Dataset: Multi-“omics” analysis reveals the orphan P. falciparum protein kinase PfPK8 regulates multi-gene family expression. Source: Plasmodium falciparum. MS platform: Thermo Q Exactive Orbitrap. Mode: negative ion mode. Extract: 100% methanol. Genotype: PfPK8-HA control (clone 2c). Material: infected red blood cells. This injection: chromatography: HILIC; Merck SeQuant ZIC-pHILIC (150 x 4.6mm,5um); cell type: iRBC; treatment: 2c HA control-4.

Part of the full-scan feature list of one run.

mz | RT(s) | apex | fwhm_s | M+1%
255.197 | 429 | 5.2e4 | 10 | -
808.508 | 429 | 4.8e4 | 23 | -
151.027 | 429 | 4.5e4 | 12 | -
394.270 | 430 | 8.2e4 | 54 | -
761.516 | 430 | 7.9e4 | 41 | -
837.542 | 430 | 7.1e4 | 57 | -
760.513 | 433 | 1.9e5 | 51 | -
393.769 | 433 | 1.9e5 | 38 | -
690.506 | 433 | 1.3e5 | 87 | -
112.996 | 433 | 9.4e4 | 3 | -
785.517 | 433 | 8.1e4 | 36 | -
227.211 | 434 | 4.8e4 | 46 | -
112.973 | 435 | 5.8e4 | 9 | -
784.514 | 437 | 1.7e5 | 60 | -
145.051 | 438 | 6.3e4 | 13 | -
257.103 | 438 | 4.9e4 | 19 | -
112.977 | 440 | 2.2e5 | 19 | -
255.205 | 440 | 6.7e4 | 17 | -
213.186 | 447 | 8.5e4 | 55 | -
116.960 | 447 | 8.2e4 | 171 | -
285.271 | 448 | 4.5e4 | 43 | -
889.701 | 449 | 4.7e4 | 24 | -
255.261 | 450 | 7.7e4 | 4 | -
110.008 | 452 | 1.0e5 | 72 | -
311.169 | 453 | 1.6e5 | 53 | -
248.080 | 453 | 9.7e4 | 34 | -
674.484 | 453 | 6.3e4 | 57 | -
112.995 | 454 | 1.2e5 | 12 | -
227.178 | 454 | 1.1e5 | 21 | -
861.672 | 454 | 8.4e4 | 24 | -
227.232 | 454 | 5.5e4 | 17 | -
255.268 | 454 | 4.7e4 | 17 | -
297.243 | 455 | 9.6e4 | 54 | -
227.211 | 455 | 6.3e4 | 18 | -
185.155 | 456 | 7.4e4 | 50 | -
301.238 | 456 | 5.0e4 | 19 | -
265.147 | 457 | 8.5e4 | 44 | -
435.226 | 457 | 6.1e4 | 34 | -
283.239 | 457 | 5.0e4 | 23 | -
400.253 | 458 | 1.1e5 | 49 | -
277.144 | 458 | 9.4e4 | 22 | -
87.008 | 458 | 8.2e4 | 37 | -
269.212 | 458 | 7.6e4 | 49 | -
255.197 | 458 | 7.5e4 | 10 | -
901.701 | 458 | 6.7e4 | 16 | 57
97.029 | 458 | 6.2e4 | 12 | -
115.004 | 458 | 5.8e4 | 51 | -
227.173 | 458 | 4.8e4 | 6 | -
271.228 | 458 | 4.6e4 | 24 | -
135.971 | 458 | 4.5e4 | 28 | -
114.990 | 459 | 6.0e4 | 37 | -
876.689 | 460 | 4.2e5 | 30 | 29
847.656 | 460 | 3.5e5 | 18 | 36
399.250 | 461 | 4.3e5 | 56 | -
311.235 | 461 | 1.2e5 | 25 | -
221.155 | 461 | 1.1e5 | 41 | -
112.996 | 461 | 1.1e5 | 5 | -
367.224 | 461 | 1.0e5 | 35 | -
135.945 | 461 | 9.7e4 | 51 | -
203.869 | 461 | 8.5e4 | 15 | -
205.867 | 461 | 7.8e4 | 21 | -
136.999 | 461 | 6.7e4 | 53 | -
239.092 | 461 | 6.7e4 | 16 | -
171.139 | 462 | 3.5e5 | 57 | 12
112.993 | 462 | 2.4e5 | 9 | -
871.655 | 462 | 2.3e5 | 18 | 55
845.641 | 462 | 1.5e5 | 13 | -
182.989 | 462 | 9.1e4 | 19 | -
617.471 | 462 | 8.9e4 | 9 | -
229.208 | 462 | 8.3e4 | 44 | -
726.581 | 462 | 7.1e4 | 21 | -
195.150 | 462 | 6.9e4 | 9 | -
241.181 | 462 | 6.7e4 | 11 | -
97.077 | 462 | 6.5e4 | 23 | -
859.659 | 462 | 6.3e4 | 12 | -
462.247 | 462 | 5.5e4 | 16 | -
273.207 | 462 | 5.4e4 | 16 | -
277.131 | 462 | 5.3e4 | 6 | -
887.686 | 462 | 5.2e4 | 22 | -
126.905 | 462 | 5.0e4 | 37 | -
791.593 | 463 | 3.8e5 | 10 | 46
201.113 | 463 | 1.3e5 | 25 | -
149.061 | 463 | 1.2e5 | 9 | -
310.203 | 463 | 1.2e5 | 8 | -
475.306 | 463 | 1.1e5 | 5 | -
211.145 | 463 | 1.1e5 | 22 | -
236.105 | 463 | 9.0e4 | 26 | -
207.012 | 463 | 5.4e4 | 13 | -
701.565 | 463 | 5.1e4 | 6 | -
124.004 | 463 | 5.0e4 | 23 | -
164.021 | 463 | 4.9e4 | 5 | -
165.056 | 463 | 4.8e4 | 5 | -
761.546 | 464 | 2.9e5 | 9 | -
257.139 | 464 | 2.1e5 | 9 | -
185.119 | 464 | 1.9e5 | 8 | -
197.082 | 464 | 1.4e5 | 7 | -
747.569 | 464 | 1.0e5 | 8 | 41
860.608 | 464 | 8.7e4 | 5 | -
100.040 | 464 | 8.4e4 | 27 | -
153.092 | 464 | 8.3e4 | 9 | -
167.071 | 464 | 8.2e4 | 9 | -
199.134 | 464 | 7.7e4 | 10 | -
642.486 | 464 | 7.3e4 | 7 | -
199.145 | 464 | 6.6e4 | 10 | -
329.160 | 464 | 6.4e4 | 12 | -
326.245 | 464 | 6.3e4 | 8 | -
107.996 | 464 | 6.2e4 | 25 | -
643.492 | 464 | 5.9e4 | 5 | -
225.077 | 464 | 5.8e4 | 8 | -
153.031 | 464 | 5.1e4 | 7 | -
735.530 | 465 | 2.9e5 | 7 | 51
616.468 | 465 | 2.1e5 | 7 | -
227.129 | 465 | 2.0e5 | 10 | -
777.576 | 465 | 1.6e5 | 10 | 68
255.124 | 465 | 1.3e5 | 15 | -
421.211 | 465 | 1.3e5 | 6 | -
183.103 | 465 | 1.2e5 | 9 | -
225.114 | 465 | 1.2e5 | 7 | -
448.230 | 465 | 1.1e5 | 5 | -
273.134 | 465 | 9.0e4 | 14 | -
201.150 | 465 | 8.8e4 | 7 | -
223.145 | 465 | 8.1e4 | 8 | -
501.329 | 465 | 7.9e4 | 7 | -
113.072 | 465 | 7.9e4 | 7 | -
269.103 | 465 | 6.4e4 | 9 | -
211.134 | 465 | 5.8e4 | 18 | -
137.024 | 465 | 5.6e4 | 5 | -
245.139 | 465 | 5.0e4 | 5 | -
749.545 | 466 | 3.3e5 | 9 | 48
127.051 | 466 | 3.0e5 | 9 | -
187.098 | 466 | 2.8e5 | 10 | -
241.108 | 466 | 2.2e5 | 11 | -
156.116 | 466 | 1.5e5 | 5 | -
239.140 | 466 | 1.3e5 | 26 | -
155.108 | 466 | 1.3e5 | 11 | -
619.288 | 466 | 1.2e5 | 5 | -
313.238 | 466 | 1.2e5 | 5 | -
215.056 | 466 | 9.5e4 | 7 | -
213.150 | 466 | 9.5e4 | 17 | -
315.145 | 466 | 8.6e4 | 17 | -
110.025 | 466 | 8.6e4 | 14 | -
255.087 | 466 | 8.2e4 | 14 | -
272.149 | 466 | 7.8e4 | 4 | -
342.140 | 466 | 5.3e4 | 6 | -
582.342 | 467 | 3.6e5 | 5 | 48
522.284 | 467 | 3.2e5 | 5 | -
169.087 | 467 | 2.5e5 | 7 | -
228.160 | 467 | 2.5e5 | 7 | -
187.134 | 467 | 2.3e5 | 6 | -
155.071 | 467 | 2.0e5 | 9 | -
211.098 | 467 | 1.8e5 | 6 | -
465.309 | 467 | 1.8e5 | 5 | -
255.135 | 467 | 1.6e5 | 5 | -
163.123 | 467 | 1.5e5 | 6 | -
299.222 | 467 | 1.5e5 | 5 | -
500.278 | 467 | 1.4e5 | 5 | -
464.313 | 467 | 1.4e5 | 5 | -
471.318 | 467 | 1.3e5 | 5 | -
529.324 | 467 | 1.2e5 | 6 | -
595.288 | 467 | 7.3e4 | 5 | -
229.072 | 467 | 6.6e4 | 8 | -
571.289 | 468 | 4.5e5 | 5 | -
131.071 | 468 | 4.2e5 | 5 | -
213.077 | 468 | 4.1e5 | 6 | -
173.118 | 468 | 4.0e5 | 7 | -
245.103 | 468 | 4.0e5 | 5 | -
468.244 | 468 | 3.9e5 | 5 | 37
540.331 | 468 | 3.9e5 | 5 | -
169.051 | 468 | 3.8e5 | 4 | -
556.324 | 468 | 3.8e5 | 5 | 18
391.209 | 468 | 3.7e5 | 5 | -
228.124 | 468 | 3.6e5 | 5 | -
142.100 | 468 | 3.6e5 | 5 | -
513.832 | 468 | 3.5e5 | 4 | -
227.093 | 468 | 3.5e5 | 6 | -
180.016 | 468 | 3.4e5 | 5 | -
413.240 | 468 | 3.4e5 | 5 | -
99.045 | 468 | 3.4e5 | 11 | -
723.504 | 468 | 3.4e5 | 5 | -
199.061 | 468 | 3.3e5 | 5 | -
257.176 | 468 | 3.2e5 | 5 | -
155.035 | 468 | 3.1e5 | 5 | -
143.083 | 468 | 2.9e5 | 96 | -
584.357 | 468 | 2.9e5 | 5 | -
173.045 | 468 | 2.9e5 | 7 | -
709.489 | 468 | 2.9e5 | 5 | -
145.087 | 468 | 2.9e5 | 5 | -
213.114 | 468 | 2.9e5 | 7 | -
285.207 | 468 | 2.8e5 | 5 | -
141.056 | 468 | 2.8e5 | 5 | -
468.307 | 468 | 2.8e5 | 5 | -
407.280 | 468 | 2.7e5 | 5 | -
355.224 | 468 | 2.7e5 | 5 | -
113.061 | 468 | 2.6e5 | 5 | -
965.666 | 468 | 2.6e5 | 6 | 61
135.092 | 468 | 2.6e5 | 4 | -
476.278 | 468 | 2.5e5 | 5 | -
341.208 | 468 | 2.4e5 | 5 | -
482.330 | 468 | 2.4e5 | 4 | -
149.108 | 468 | 2.3e5 | 5 | -
